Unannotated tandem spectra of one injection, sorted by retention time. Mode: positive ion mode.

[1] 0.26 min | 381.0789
strong (>30%): 381.0816
weak (<5%): 150.0941 174.0454 185.0343 215.0119 263.0629

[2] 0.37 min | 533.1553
strong (>30%): 191.0383 272.0652 353.0916 362.0964
medium (5-30%): 182.0334 200.0437 261.0288 263.0588 279.0375 281.0699 321.0484 344.0877 363.0953
weak (<5%): 127.0407 170.0328 193.0347 209.0497 242.0561 251.0612 332.0883 363.0588 381.0690

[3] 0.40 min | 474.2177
strong (>30%): 132.1031
medium (5-30%): 85.0499 86.0978 87.0992 132.0762 133.1068 145.0509 179.0247 314.1432 430.3141
weak (<5%): 109.0260 116.0321 127.0413 130.0859 131.0855 163.0635 177.0611 225.0233 261.0255

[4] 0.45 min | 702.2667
strong (>30%): 163.0602 362.0971
medium (5-30%): 145.0494 272.0663 281.0723 325.1122 343.1235 353.0904 363.0991 365.1070
weak (<5%): 97.0292 127.0400 164.0641 200.0445 263.0593 326.1162 344.0900

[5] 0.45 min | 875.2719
strong (>30%): 362.0974
medium (5-30%): 363.0982 533.1535
weak (<5%): 353.0915 364.0959 533.6581 534.1594

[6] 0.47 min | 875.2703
strong (>30%): 362.0970
medium (5-30%): 353.0918 363.1002 533.1542
weak (<5%): 281.0747 364.0945 533.6529 534.1570

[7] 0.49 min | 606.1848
strong (>30%): 272.0633 362.0979 435.1249
medium (5-30%): 138.0566 182.0294 191.0374 200.0441 204.0860 255.0680 261.0287 263.0576 264.0658 274.0589 279.0437 281.0667 321.0471 344.0873 353.0991 354.0960 363.0966 365.1065 436.1257

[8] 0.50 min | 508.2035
strong (>30%): 120.0818 166.0866 365.1044
medium (5-30%): 121.0857 138.0548 144.0669 149.0561 163.0574 173.0295 191.0406 200.0406 204.0860 279.0370 362.0938
weak (<5%): 103.0631 111.0466 131.0575 135.0438 167.0845 261.0280 305.0931 366.1419

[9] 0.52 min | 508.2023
strong (>30%): 120.0808 166.0861 365.1046
medium (5-30%): 103.0589 121.0838 138.0578 145.0512 167.0916 185.0416 191.0390 272.0721 366.1080
weak (<5%): 126.0557 127.0367 137.0175 149.0693 201.0133 246.0593 255.0871 264.0635 321.0416 451.1416

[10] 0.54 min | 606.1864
strong (>30%): 272.0654 362.0952 435.1284
medium (5-30%): 97.0283 182.0325 183.0427 191.0418 200.0445 243.0656 263.0606 264.0703 281.0702 332.0888 353.0913 363.1045 365.1038 436.1301
weak (<5%): 204.1020 245.0463 344.0816 426.1210 483.1040

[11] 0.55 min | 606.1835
strong (>30%): 362.0975
medium (5-30%): 85.0302 182.0293 200.0502 204.0878 218.0939 219.0181 254.0587 261.0277 264.0701 272.0684 273.0727 281.0659 294.0354 344.0844 353.0927 354.0934 364.1068 426.1028 435.1261 435.1870 436.1225

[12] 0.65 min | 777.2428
strong (>30%): 362.0982 433.0224 435.1261
medium (5-30%): 138.0569 204.0904 261.0349 263.0513 267.0359 272.0684 276.9995 295.0058 304.0238 345.0931 353.0906 363.0974 364.0960 365.1106 397.0437 431.0735 435.0178 436.1260 438.5328

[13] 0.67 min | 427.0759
strong (>30%): 261.0273 279.0386
medium (5-30%): 137.0524 140.9899 158.9962 161.0147 167.0195 170.9950 185.0065 186.0213 189.0062 191.0361 195.0163 201.0066 203.0202 213.0070 219.0210 237.0257 255.0406 262.0269 280.0467 365.1060

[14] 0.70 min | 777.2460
strong (>30%): 362.0966 435.1260
medium (5-30%): 157.0819 227.0440 276.9962 288.9982 306.9826 315.0234 324.0592 353.0842 364.0943 365.0583 365.1093 397.0426 398.0408 433.0273 434.0474 435.0159 436.0171 436.1282 465.5420 472.0341

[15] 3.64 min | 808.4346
strong (>30%): 110.0732 136.0758 183.1507 205.1194 211.1428 212.1004 252.1074 280.1654 282.1797 365.2045 426.2339 427.7156 448.2298 476.2363 572.3287 576.2944 577.3010 578.2681 640.3257 691.3480 692.3514 729.4001

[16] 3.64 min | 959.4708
strong (>30%): 286.1770
medium (5-30%): 86.0988 99.0566 113.0218 143.1210 183.1496 189.1252 194.1255 211.1414 233.1385 287.1757 381.1547 385.2513 567.2042 600.9767 622.0315 644.3651 832.6172 858.3920 858.6434 859.1377 874.7460

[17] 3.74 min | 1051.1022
strong (>30%): 1051.1011
medium (5-30%): 91.0421 211.1451 218.1108 226.1193 228.1374 228.1740 286.1795 354.1775 415.2429 454.2473 533.9077 552.3203 553.3094 776.4913 777.4797 812.7322 874.7120 875.5379 888.9814 942.1017 972.5266

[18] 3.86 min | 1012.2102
strong (>30%): 169.1355 197.1277 226.0818 243.1072 280.1659 316.1870 372.1545 426.2346 485.2349 522.7911 567.2859 589.3016 598.3207 645.3357 701.3765 729.4016 735.4027 735.9066 763.4079 782.9066 783.4081 880.9661

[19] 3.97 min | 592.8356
strong (>30%): 217.1335 226.1182 244.1647 339.2039 507.2187 582.3627 583.8323
medium (5-30%): 120.0832 185.0923 197.1057 198.1241 199.1022 227.1225 245.1267 296.1720 341.1452 416.2411 444.2360 466.7770 485.2925 488.2114 527.3234

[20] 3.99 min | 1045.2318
strong (>30%): 197.1283 211.1447 243.1100 252.1151 280.1655 298.1761 372.1505 373.1576 415.2521 426.2312 485.2375 572.3281 598.3221 644.8413 687.3754 729.4050 782.9088 783.4094 784.9396 785.4409 862.4825 933.5156

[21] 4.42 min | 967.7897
strong (>30%): 169.1342 183.1483 197.1293 211.1443 226.1179 230.1137 280.1673 282.1811 298.1747 396.2262 426.2312 448.2321 522.7951 523.2947 603.3431 608.3736 622.3951 659.8843 721.4602 729.4048 740.3748 763.4086

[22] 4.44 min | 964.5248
strong (>30%): 136.0762 169.1342 183.1507 197.1276 226.1181 252.1094 280.1641 325.1892 328.1707 454.2569 495.2950 507.2224 522.7957 523.2952 603.3471 608.3742 721.4622 729.4075 740.3747 763.4150 834.4415 964.5300

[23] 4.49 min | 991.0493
strong (>30%): 169.1336 183.1485 197.1291 205.1181 211.1433 230.1148 280.1649 282.1808 298.1761 325.1889 396.2229 426.2340 448.2309 470.2703 572.3280 572.8321 603.3445 608.3732 729.4017 763.4121 862.4755 863.4894

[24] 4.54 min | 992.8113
strong (>30%): 110.0720 136.0743 169.1350 183.1485 197.1273 205.1174 211.1449 230.1113 280.1657 298.1756 325.1909 426.2368 495.2961 509.3020 572.3248 572.8328 608.3792 622.3922 721.4551 729.3987 834.5403 862.4886

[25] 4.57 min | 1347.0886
strong (>30%): 169.1342 197.1287 268.1651 325.1879 326.1945 396.2236 495.2951 509.3091 566.3336 622.3930 679.4152 785.4498 792.4965 862.4744 905.5835 1290.4106 1347.0874
medium (5-30%): 397.2274 680.4203 1143.6512 1290.0640 1290.7345

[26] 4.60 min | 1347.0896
strong (>30%): 197.1324 325.1866 396.2271 509.3067 622.3983 792.4922 862.4803 1143.6459 1290.3915 1347.1002
medium (5-30%): 143.1162 169.1351 326.1925 397.2329 448.2299 510.3052 566.3281 580.3547 679.4099 735.4697 793.5093 863.4808

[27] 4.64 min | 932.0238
strong (>30%): 110.0724 129.1014 183.1501 211.1446 217.1397 226.1176 245.1311 326.2041 507.2239 640.3694 753.4446 932.0195
medium (5-30%): 86.0990 181.0991 226.1551 251.1527 268.1259 318.1430 339.2016 444.2420 484.7846 754.4465

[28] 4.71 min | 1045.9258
strong (>30%): 136.0751 183.1505 211.1426 217.1323 226.1194 245.1257 268.1633 323.1692 340.1606 354.1726 367.2357 410.2404 453.2475 473.2423
medium (5-30%): 169.0981 185.1266 198.1270 226.1552 465.2161 480.3163 776.4628 1038.5593

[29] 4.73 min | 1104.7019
strong (>30%): 183.1487 211.1448 226.1192 318.1462 410.2402 973.5000 1071.5493 1072.0597
medium (5-30%): 169.0985 198.1225 233.1312 245.1287 268.1661 340.1668 367.2337 453.2438 465.2086 473.2372 566.3242 578.2984 974.0007 1072.5640

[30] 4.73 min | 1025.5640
strong (>30%): 198.1237 226.1199 345.1773 436.2535
medium (5-30%): 98.0956 183.1496 211.1419 212.1427 227.1171 248.1219 282.1831 323.1689 327.1711 346.1806 354.1760 410.2448 555.3182 566.3198 697.3672 780.4261 862.4850 913.6375

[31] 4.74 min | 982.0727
strong (>30%): 211.1447 226.1182 268.1646 410.2381 473.2387
medium (5-30%): 115.0882 120.0797 169.1000 183.1507 198.1252 217.1349 227.1085 245.1276 282.1805 318.1462 340.1633 367.2362 453.2441 677.3902 776.4570 973.4994 974.5057

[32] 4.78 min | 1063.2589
strong (>30%): 226.1187 345.1761
medium (5-30%): 183.1558 211.1465 230.1138 327.1672 328.1490 346.1791 408.2501 436.2510 555.3121 780.4250 856.4896
weak (<5%): 198.1219 227.1234 323.1675 437.2654 453.2849 598.2950 698.3697 781.4206 810.4922

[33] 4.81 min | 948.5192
strong (>30%): 183.1513 226.1192 268.1290 286.1386 326.2070 381.2121 399.2257 948.5135
medium (5-30%): 110.0706 157.0969 181.0957 185.0953 211.1431 212.1475 239.1796 245.1298 258.1449 327.2089 371.2264 382.2175 453.2422 507.2281

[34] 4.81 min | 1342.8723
strong (>30%): 169.0999 183.1484 211.1468 226.1181 268.1657 318.1439 340.1614 367.2353 410.2379 437.2193 453.2456 473.2442 480.3190 566.3271 578.3013 584.3069 584.8116 682.3672 682.8682 889.5446 942.4887 1167.6035

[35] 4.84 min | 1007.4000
strong (>30%): 183.1476 211.1449 217.1367 226.1166 245.1269 268.1666 340.1614 410.2419 453.2414 473.2382 578.2947 584.3017 584.8119 677.3961 889.5516 942.4921
medium (5-30%): 318.1434 344.1978 465.2204 566.3414 585.3015 682.3685

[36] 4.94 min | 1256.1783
strong (>30%): 183.1503 211.1466 226.1181 367.2350 410.2378 436.2561 453.2462
medium (5-30%): 169.0978 217.1319 233.1268 268.1659 282.1839 340.1638 438.2281 473.2402 480.3130 578.3115 598.3000 624.3707 677.4046 938.9806 1143.6388

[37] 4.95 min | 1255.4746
strong (>30%): 183.1485 211.1452 226.1189 367.2343 410.2440 436.2533 438.2349 624.3671
medium (5-30%): 227.1207 323.1725 327.1650 340.1630 408.2594 453.2435 470.2458 480.3181 511.2865 566.3290 578.2930 598.2929 1059.6136 1060.6257

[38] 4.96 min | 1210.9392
strong (>30%): 183.1482 211.1440 226.1187 268.1665 436.2542
medium (5-30%): 86.0996 198.1264 217.1364 227.1157 323.1744 339.2043 342.1780 367.2312 410.2422 453.2483 480.3146 511.2859 566.3314 572.3167 624.3802 1143.6476 1144.6383

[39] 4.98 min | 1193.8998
strong (>30%): 183.1504 211.1431 226.1185 436.2525
medium (5-30%): 115.0853 198.1230 217.1343 226.1587 227.1185 268.1666 323.1740 327.1655 339.2030 354.1784 367.2359 511.2880 566.3234 598.3012 624.3783 687.3812 1059.6107 1143.6456

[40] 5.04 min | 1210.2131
strong (>30%): 183.1482 211.1437 226.1188 268.1656
medium (5-30%): 169.0960 197.1291 217.1338 245.1282 323.1705 339.2044 340.1572 367.2332 408.2571 410.2397 436.2547 453.2474 480.3179 511.2842 598.3032 624.3671 862.4702 1143.6290

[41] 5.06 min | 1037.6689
strong (>30%): 183.1490 211.1448 226.1185
medium (5-30%): 115.0882 129.1024 136.0751 197.1272 198.1245 226.1532 227.1206 268.1689 282.1794 323.1726 327.1674 339.1994 340.1627 354.1790 410.2381 436.2527 453.2487 598.3005 624.3688

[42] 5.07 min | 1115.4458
strong (>30%): 183.1498 211.1431 226.1180 323.1706 345.1761 436.2523
medium (5-30%): 169.0980 169.1364 245.1256 268.1666 282.1796 325.1878 327.1691 367.2309 408.2649 410.2410 422.2406 473.2364 511.2905 566.3328 598.3099 624.3670

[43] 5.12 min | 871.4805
strong (>30%): 183.1488 226.1179
medium (5-30%): 115.0875 120.0809 136.0754 169.1331 198.1218 211.1451 212.1410 227.1016 233.1285 244.1294 245.1278 323.1718 325.1873 327.1644 339.2028 340.1627 354.1768 410.2361 598.2998 624.3682

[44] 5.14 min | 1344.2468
strong (>30%): 226.1187 438.2338
medium (5-30%): 110.0714 183.1496 211.1431 282.1938 286.1384 299.2090 305.1600 323.1740 339.2350 381.2050 408.2552 436.2539 437.2516 439.2437 452.2836 480.3096 511.2797 512.2971 1060.6135 1143.6346

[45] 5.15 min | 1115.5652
strong (>30%): 183.1502 211.1446 226.1199 436.2566 453.2442
medium (5-30%): 115.0880 169.1364 217.1343 226.1515 268.1653 323.1701 327.1648 340.1613 367.2291 399.2324 410.2381 511.2866 512.2862 552.3128 624.3731 889.5415 946.5306

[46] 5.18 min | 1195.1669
strong (>30%): 183.1491 211.1447 226.1184 268.1285 286.1401 323.1711 371.2266 381.2115 399.2239 436.2548 511.2855 598.3026 1143.6450
medium (5-30%): 226.1524 339.2013 470.2411 624.3702 697.3707 1059.6172 1060.6061 1060.9148 1144.6500

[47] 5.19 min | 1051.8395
strong (>30%): 183.1505 203.1206 211.1439 226.1183 323.1719 354.1751 436.2555
medium (5-30%): 155.1182 169.1331 197.1302 198.1227 309.1569 339.2012 426.2338 453.2434 470.2378 507.2216 511.2879 598.2979 624.3724 697.3697 836.5204

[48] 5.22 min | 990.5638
strong (>30%): 183.1504 211.1434 226.1180 323.1702
medium (5-30%): 129.1015 169.1360 197.1265 198.1245 212.1452 217.1320 226.1549 227.1220 309.1547 327.1633 354.1765 356.1911 436.2544 448.2306 511.2838 598.3019 624.3683 640.3705

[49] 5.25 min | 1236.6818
strong (>30%): 226.1184 341.1833
medium (5-30%): 183.1469 211.1445 268.1301 286.1391 323.1697 342.1864 371.2314 381.2090 399.2290 436.2562 511.2857 533.3093 624.3762 697.3668 806.4036 887.4761 905.4994 906.5184 946.5367 1130.5947

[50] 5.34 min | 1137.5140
strong (>30%): 110.0702 169.1364 183.1484 198.1237 211.1441 226.1194 436.2485 624.3718
medium (5-30%): 268.1644 294.1758 309.1559 340.1731 367.2308 410.2399 453.2455 511.2882 565.3116 572.3265 598.3038 663.4183 862.4626 1059.6136

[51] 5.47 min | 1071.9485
strong (>30%): 183.1505 211.1427 226.1185 323.1691 436.2537
medium (5-30%): 110.0693 226.1536 268.1706 282.1770 309.1542 324.2310 354.1823 453.2496 465.2123 511.2910 572.8299 598.3039 624.3719 663.4134 753.4375 784.9630 862.4719

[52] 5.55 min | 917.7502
strong (>30%): 226.1179
medium (5-30%): 115.0876 120.0868 172.1137 183.1487 197.1269 198.1239 211.1432 217.1373 227.1263 282.1823 296.2316 309.1514 323.1697 327.1640 354.1750 405.2224 436.2484 453.2441 624.3777 640.3723 697.3717

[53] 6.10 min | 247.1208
strong (>30%): 211.1017 229.1097 247.1234
medium (5-30%): 123.0088 165.0077 165.1153 177.0575 187.0596 187.1263 197.0802 209.0959 231.1444

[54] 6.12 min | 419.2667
strong (>30%): 247.1219 265.1325
medium (5-30%): 211.1011 229.1116 266.1362 283.1427
weak (<5%): 248.1236 267.1375 419.2637

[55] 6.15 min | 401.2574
strong (>30%): 247.1214 265.1343
medium (5-30%): 211.0964 229.1109 266.1389 283.1479
weak (<5%): 115.9591 133.9725 150.9542 151.0115 195.1488 239.1499 247.2988 248.1330 249.1582 255.1066 264.8541 287.0354 295.9796 309.1823 318.9378 341.1306

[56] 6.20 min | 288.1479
strong (>30%): 247.1227 265.1308
medium (5-30%): 91.0564 134.9975 146.0993 146.9841 151.0292 154.9969 160.1146 176.9497 190.9636 197.0587 211.1016 215.0312 229.1108 248.1241 266.1315 283.1454
weak (<5%): 84.9607 235.9952 249.1513

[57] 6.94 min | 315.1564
strong (>30%): 239.1284 257.1423 275.1520 293.1618
medium (5-30%): 91.0559 148.9618 149.0631 161.0231 173.0270 201.0188 243.0682 271.0931 276.1529 277.1877 291.1225 294.1728 311.1781
weak (<5%): 135.0045 151.0170 207.0793 254.0874 308.1342

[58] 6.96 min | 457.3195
strong (>30%): 275.1534 293.1638
medium (5-30%): 239.1319 257.1425 276.1570 277.1865 294.1669 311.1746
weak (<5%): 258.1465

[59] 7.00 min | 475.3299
strong (>30%): 275.1529 293.1645
medium (5-30%): 239.1321 257.1432 276.1560 294.1682 311.1766
weak (<5%): 255.1026 258.1491

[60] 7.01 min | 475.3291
strong (>30%): 275.1533 293.1631
medium (5-30%): 239.1286 257.1409 276.1573 294.1627
weak (<5%): 197.0045 234.8836 277.1509 279.1804 295.0842 295.1744 311.1734 363.1728 475.3307

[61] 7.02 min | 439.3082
strong (>30%): 275.1536 293.1622
medium (5-30%): 239.1339 257.1428 276.1618 294.1664 312.1763 399.7904
weak (<5%): 201.1816 217.0016 232.0345 238.0303 240.9793 263.1638 275.2099 275.3094 275.3433 296.1660 298.1654 356.1385 437.1838 437.2736

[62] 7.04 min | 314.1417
strong (>30%): 275.1533 293.1654
medium (5-30%): 90.9250 105.0349 112.9703 149.0581 151.0179 154.0597 175.0288 191.0007 195.0408 206.9491 217.0082 220.9696 239.1374 257.1422 259.1358 261.0543 275.2080 276.1569 277.1750 291.1259

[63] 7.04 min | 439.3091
strong (>30%): 275.1532 293.1642
medium (5-30%): 239.1326 255.1067 257.1436 258.1424 276.1530 311.1708
weak (<5%): 84.9625 204.0060 240.1325 241.1311 246.0838 255.0019 275.2343 279.0321 279.1883 293.0384 294.1721 315.1337 331.2184 362.0854

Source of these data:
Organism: Homo sapiens
Instrument: maXis
Study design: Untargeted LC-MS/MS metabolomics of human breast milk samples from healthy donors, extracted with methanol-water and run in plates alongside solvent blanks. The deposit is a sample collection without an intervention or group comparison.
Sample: extract: methanol-water (4:1); method: positive ESI, C18 RP-UPLC, maXis Impact, 5 uL injection; clinical group: healthy; material: breast milk
Repository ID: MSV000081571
